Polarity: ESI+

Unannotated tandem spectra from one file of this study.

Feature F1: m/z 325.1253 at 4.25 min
peak_list = [(325.125,100)]

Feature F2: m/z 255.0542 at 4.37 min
peak_list = [(255.054,100)]

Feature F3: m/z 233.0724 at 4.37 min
peak_list = [(233.072,100)]

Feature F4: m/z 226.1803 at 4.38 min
peak_list = [(226.180,100)]

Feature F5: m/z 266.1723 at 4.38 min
peak_list = [(266.172,100)]

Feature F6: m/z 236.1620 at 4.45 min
peak_list = [(230.957,20),(236.162,100)]

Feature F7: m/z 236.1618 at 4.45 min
peak_list = [(84.960,4),(91.028,4),(94.045,5),(97.991,9),(102.034,100),(110.020,22),(111.020,7),(111.039,13),(113.964,7),(125.986,23),(139.018,8),(145.035,9),(147.031,8),(154.990,11),(167.013,30),(182.985,4),(184.003,8),(236.162,3)]

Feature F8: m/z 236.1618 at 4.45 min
peak_list = [(230.957,21),(236.162,100)]

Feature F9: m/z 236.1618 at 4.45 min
peak_list = [(230.957,21),(236.162,100)]

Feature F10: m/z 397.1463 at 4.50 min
peak_list = [(325.126,18),(397.147,100)]

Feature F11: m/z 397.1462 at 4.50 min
peak_list = [(325.125,17),(397.146,100)]

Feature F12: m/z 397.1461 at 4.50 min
peak_list = [(397.146,100)]

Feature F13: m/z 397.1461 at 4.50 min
peak_list = [(325.125,17),(397.146,100)]

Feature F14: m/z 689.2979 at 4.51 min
peak_list = [(689.298,100)]

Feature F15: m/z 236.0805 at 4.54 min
peak_list = [(155.070,29),(163.028,12),(214.086,22),(236.081,100)]

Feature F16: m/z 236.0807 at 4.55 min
peak_list = [(155.070,28),(163.028,11),(214.086,23),(230.957,10),(236.081,100)]

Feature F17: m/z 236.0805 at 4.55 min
peak_list = [(155.070,28),(163.028,11),(214.086,23),(236.081,100)]

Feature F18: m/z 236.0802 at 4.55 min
peak_list = [(155.070,32),(214.086,26),(236.080,100)]

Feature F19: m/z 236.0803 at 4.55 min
peak_list = [(155.070,26),(214.086,20),(230.957,15),(236.080,100)]

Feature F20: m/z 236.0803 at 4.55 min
peak_list = [(155.070,28),(214.086,22),(236.080,100)]

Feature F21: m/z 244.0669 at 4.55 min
peak_list = [(236.081,100),(237.084,4),(238.077,2),(239.089,3),(244.067,16)]

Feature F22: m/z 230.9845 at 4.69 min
peak_list = [(212.974,100),(230.987,6)]

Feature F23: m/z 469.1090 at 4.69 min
peak_list = [(211.971,47),(212.974,4),(213.969,45),(214.972,4),(229.981,99),(230.985,8),(231.979,100),(232.982,9),(447.127,5),(448.130,1),(469.109,6)]

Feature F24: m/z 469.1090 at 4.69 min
peak_list = [(267.055,100),(469.108,20)]

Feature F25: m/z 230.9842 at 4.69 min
peak_list = [(212.974,100),(230.987,5)]

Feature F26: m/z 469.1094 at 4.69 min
peak_list = [(267.055,100),(469.108,21)]

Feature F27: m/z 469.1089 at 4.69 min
peak_list = [(267.055,100),(469.108,20)]

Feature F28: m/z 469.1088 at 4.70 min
peak_list = [(267.055,100),(469.108,21)]

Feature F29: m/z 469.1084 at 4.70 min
peak_list = [(267.054,100),(469.107,22)]

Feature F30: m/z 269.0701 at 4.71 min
peak_list = [(269.070,100)]

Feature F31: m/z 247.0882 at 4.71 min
peak_list = [(247.088,100)]

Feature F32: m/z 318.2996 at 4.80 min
peak_list = [(256.263,22),(318.300,100)]

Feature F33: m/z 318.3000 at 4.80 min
peak_list = [(256.264,22),(318.300,100)]

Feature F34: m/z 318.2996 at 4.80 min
peak_list = [(256.263,22),(318.300,100)]

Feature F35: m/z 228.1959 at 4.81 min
peak_list = [(228.196,100)]

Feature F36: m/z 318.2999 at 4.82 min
peak_list = [(256.263,21),(318.300,100)]

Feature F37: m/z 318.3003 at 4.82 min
peak_list = [(256.264,21),(318.300,100)]

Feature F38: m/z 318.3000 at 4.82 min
peak_list = [(256.264,21),(318.300,100)]

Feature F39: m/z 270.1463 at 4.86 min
peak_list = [(270.146,100)]

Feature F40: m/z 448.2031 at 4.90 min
peak_list = [(448.203,100)]

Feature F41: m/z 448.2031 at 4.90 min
peak_list = [(147.081,100),(283.052,13),(403.146,95),(448.203,52)]

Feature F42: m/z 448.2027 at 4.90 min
peak_list = [(147.080,100),(403.146,86),(448.203,46)]

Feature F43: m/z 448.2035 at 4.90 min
peak_list = [(147.081,100),(283.052,13),(403.146,95),(448.204,53)]

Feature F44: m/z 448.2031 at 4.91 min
peak_list = [(147.081,100),(283.052,13),(403.146,86),(448.203,51)]

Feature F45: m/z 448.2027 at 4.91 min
peak_list = [(147.080,100),(403.145,98),(448.203,52)]

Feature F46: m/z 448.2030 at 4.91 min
peak_list = [(147.081,100),(283.052,14),(403.146,98),(448.203,55)]

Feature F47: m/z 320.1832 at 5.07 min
peak_list = [(184.058,100),(320.184,29)]

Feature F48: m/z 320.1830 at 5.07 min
peak_list = [(184.058,100),(320.183,29)]

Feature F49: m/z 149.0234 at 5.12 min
peak_list = [(121.028,23),(149.023,100)]

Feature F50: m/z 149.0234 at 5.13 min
peak_list = [(121.028,27),(149.023,100)]

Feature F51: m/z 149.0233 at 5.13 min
peak_list = [(121.028,25),(149.023,100)]

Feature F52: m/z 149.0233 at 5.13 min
peak_list = [(84.960,3),(88.076,2),(91.027,3),(94.045,4),(97.991,9),(102.034,100),(104.030,3),(107.967,2),(110.020,20),(111.020,7),(111.039,15),(112.018,2),(113.964,5),(125.986,18),(139.018,7),(145.035,6),(147.031,6),(149.023,3)]

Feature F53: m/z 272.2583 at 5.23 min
peak_list = [(272.258,100)]

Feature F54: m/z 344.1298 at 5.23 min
peak_list = [(155.070,13),(251.080,7),(273.064,4),(322.117,3),(344.130,100)]

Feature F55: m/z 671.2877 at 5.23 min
peak_list = [(671.287,100)]

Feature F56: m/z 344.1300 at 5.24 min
peak_list = [(155.070,14),(163.028,2),(181.062,2),(251.080,8),(273.064,4),(322.117,3),(344.130,100)]

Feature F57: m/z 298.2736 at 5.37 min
peak_list = [(298.274,100)]

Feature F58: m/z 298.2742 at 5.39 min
peak_list = [(72.044,10),(298.274,100)]

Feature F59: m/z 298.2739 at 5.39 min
peak_list = [(298.274,100)]

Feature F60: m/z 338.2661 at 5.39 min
peak_list = [(338.266,100)]

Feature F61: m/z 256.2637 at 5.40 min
peak_list = [(256.264,100),(256.300,26)]

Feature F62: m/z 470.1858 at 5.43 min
peak_list = [(268.131,3),(381.138,30),(425.128,17),(470.186,100)]

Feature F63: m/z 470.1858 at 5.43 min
peak_list = [(268.131,4),(381.138,21),(425.128,13),(470.186,100)]

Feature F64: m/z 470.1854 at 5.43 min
peak_list = [(268.131,3),(381.138,31),(425.127,17),(470.185,100)]

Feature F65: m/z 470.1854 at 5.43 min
peak_list = [(268.131,5),(381.138,20),(425.127,12),(470.185,100)]

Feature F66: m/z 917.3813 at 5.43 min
peak_list = [(268.130,3),(381.138,29),(425.127,5),(470.185,100),(917.381,2)]

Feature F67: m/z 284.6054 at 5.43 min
peak_list = [(119.086,9),(147.080,100),(253.086,10),(259.019,9),(262.091,44),(264.092,16),(273.097,34),(277.030,35)]

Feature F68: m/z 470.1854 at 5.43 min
peak_list = [(268.131,4),(381.138,22),(425.128,13),(470.186,100)]

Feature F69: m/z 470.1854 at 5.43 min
peak_list = [(268.131,3),(381.138,29),(425.127,17),(470.185,100)]

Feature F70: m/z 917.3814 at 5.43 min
peak_list = [(268.131,3),(381.138,29),(425.127,5),(470.185,100),(917.381,2)]

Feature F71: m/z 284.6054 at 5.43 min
peak_list = [(264.092,72),(284.605,100)]

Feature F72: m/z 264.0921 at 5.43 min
peak_list = [(147.080,56),(252.584,24),(261.590,100),(262.091,14)]

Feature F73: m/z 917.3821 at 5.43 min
peak_list = [(268.131,3),(381.138,30),(425.128,5),(470.186,100),(917.382,2)]

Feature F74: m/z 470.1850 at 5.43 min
peak_list = [(268.130,5),(381.137,21),(425.127,13),(470.185,100)]
